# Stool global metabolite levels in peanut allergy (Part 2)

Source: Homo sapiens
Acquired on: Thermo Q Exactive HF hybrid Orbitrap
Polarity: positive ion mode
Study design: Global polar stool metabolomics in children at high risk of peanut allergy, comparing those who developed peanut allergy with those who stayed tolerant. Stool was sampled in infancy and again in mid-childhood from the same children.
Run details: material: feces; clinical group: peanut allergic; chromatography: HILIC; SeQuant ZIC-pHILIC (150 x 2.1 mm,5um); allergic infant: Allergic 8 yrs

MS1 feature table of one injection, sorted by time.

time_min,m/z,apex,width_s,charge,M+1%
6.39,283.1385,1.2e5,26,-,-
6.39,295.1277,1.2e5,38,-,-
6.41,230.0486,6.2e5,17,-,-
6.41,277.1225,5.9e5,23,-,-
6.41,267.1217,3.0e5,14,-,-
6.41,225.1237,2.8e5,11,-,-
6.41,261.1433,2.0e5,25,-,-
6.41,246.1437,1.6e5,23,-,-
6.41,280.1166,1.6e5,24,-,-
6.41,195.1130,1.5e5,30,-,-
6.41,213.1066,1.3e5,17,-,-
6.43,285.1318,1.9e5,20,-,-
6.43,264.1079,1.5e5,18,-,-
6.46,277.1204,4.3e5,28,-,-
6.46,248.1653,3.8e5,8,-,-
6.46,302.1584,3.5e5,24,-,-
6.46,193.0977,2.4e5,30,-,-
6.46,188.0380,1.6e5,18,-,-
6.48,213.0874,6.5e5,20,-,-
6.48,184.0609,6.0e5,21,-,-
6.48,300.1794,4.9e5,26,-,-
6.48,302.1611,3.8e5,20,-,-
6.48,142.0616,2.8e5,21,-,-
6.48,230.1501,2.4e5,23,-,-
6.48,267.1238,2.2e5,23,-,-
6.48,348.1424,2.1e5,17,-,-
6.48,260.0931,1.9e5,24,-,-
6.48,158.0968,1.8e5,43,-,-
6.48,286.1662,1.7e5,31,-,-
6.48,264.1100,1.6e5,17,-,-
6.48,124.0764,1.5e5,8,-,-
6.48,280.1191,1.3e5,60,-,-
6.48,279.1352,1.3e5,40,-,-
6.48,208.0968,1.2e5,26,-,-
6.48,234.0977,1.2e5,39,-,-
6.50,300.1817,4.2e5,29,-,-
6.50,237.0862,2.6e5,14,-,-
6.50,226.1291,2.2e5,18,-,-
6.50,231.0846,1.9e5,13,-,-
6.50,260.0910,1.8e5,23,-,-
6.50,258.1461,1.6e5,26,-,-
6.50,348.1855,1.5e5,39,-,-
6.50,286.1637,1.4e5,46,-,-
6.53,348.1462,2.0e5,18,-,-
6.53,90.0556,1.7e5,32,-,-
6.53,226.1275,1.7e5,26,-,-
6.55,229.1188,3.3e5,10,-,-
6.55,158.0972,2.0e5,10,-,-
6.55,211.1194,1.9e5,18,-,-
6.58,168.1024,6.5e5,21,-,-
6.58,165.0551,2.6e5,16,-,-
6.58,264.0977,2.3e5,26,-,-
6.58,217.1556,1.5e5,7,-,-
6.58,281.0611,1.4e5,13,-,-
6.58,229.0983,1.3e5,11,-,-
6.60,132.0659,5.8e5,21,-,-
6.60,230.1508,2.1e5,11,-,-
6.60,237.0880,2.0e5,21,-,-
6.60,231.0846,1.9e5,12,-,-
6.60,231.1711,1.9e5,30,-,-
6.60,312.1424,1.8e5,34,-,-
6.60,282.1018,1.7e5,19,-,-
6.60,199.0719,1.4e5,23,-,-
6.60,152.1287,1.2e5,9,-,-
6.62,244.1190,5.7e5,16,-,-
6.62,200.1032,4.6e5,29,-,-
6.62,253.0939,4.3e5,20,-,-
6.62,199.1081,4.0e5,27,-,-
6.62,253.0923,3.6e5,20,-,-
6.62,238.1081,3.1e5,36,-,-
6.62,224.1286,2.6e5,28,-,-
6.62,228.0873,2.5e5,28,-,-
6.62,231.1695,1.7e5,21,-,-
6.62,258.1438,1.6e5,23,-,-
6.62,198.0223,1.3e5,15,-,-
6.62,216.1064,1.2e5,28,-,-
6.65,208.1184,4.6e5,23,-,-
6.65,227.1111,3.3e5,13,-,-
6.65,264.0992,2.8e5,15,-,-
6.65,307.1667,2.5e5,28,-,-
6.65,244.1536,2.1e5,23,-,-
6.65,172.1083,2.0e5,19,-,-
6.65,126.0557,1.6e5,7,-,-
6.65,118.0867,1.5e5,24,-,-
6.68,238.0711,7.4e5,11,-,-
6.68,180.0871,5.2e5,14,-,-
6.68,209.0925,4.6e5,16,-,-
6.68,265.1299,3.0e5,30,-,-
6.68,282.0990,1.9e5,22,-,-
6.68,206.0851,1.7e5,14,-,-
6.70,156.1023,6.7e5,22,-,-
6.70,224.0923,5.9e5,21,-,-
6.70,203.1030,2.9e5,20,-,-
6.70,142.0865,2.5e5,20,-,-
6.70,201.0874,2.3e5,24,-,-
6.70,189.0872,1.7e5,14,-,-
6.70,147.0848,1.5e5,21,-,-
6.70,187.0719,1.5e5,22,-,-
6.70,204.0870,1.4e5,17,-,-
6.70,249.1437,1.2e5,23,-,-
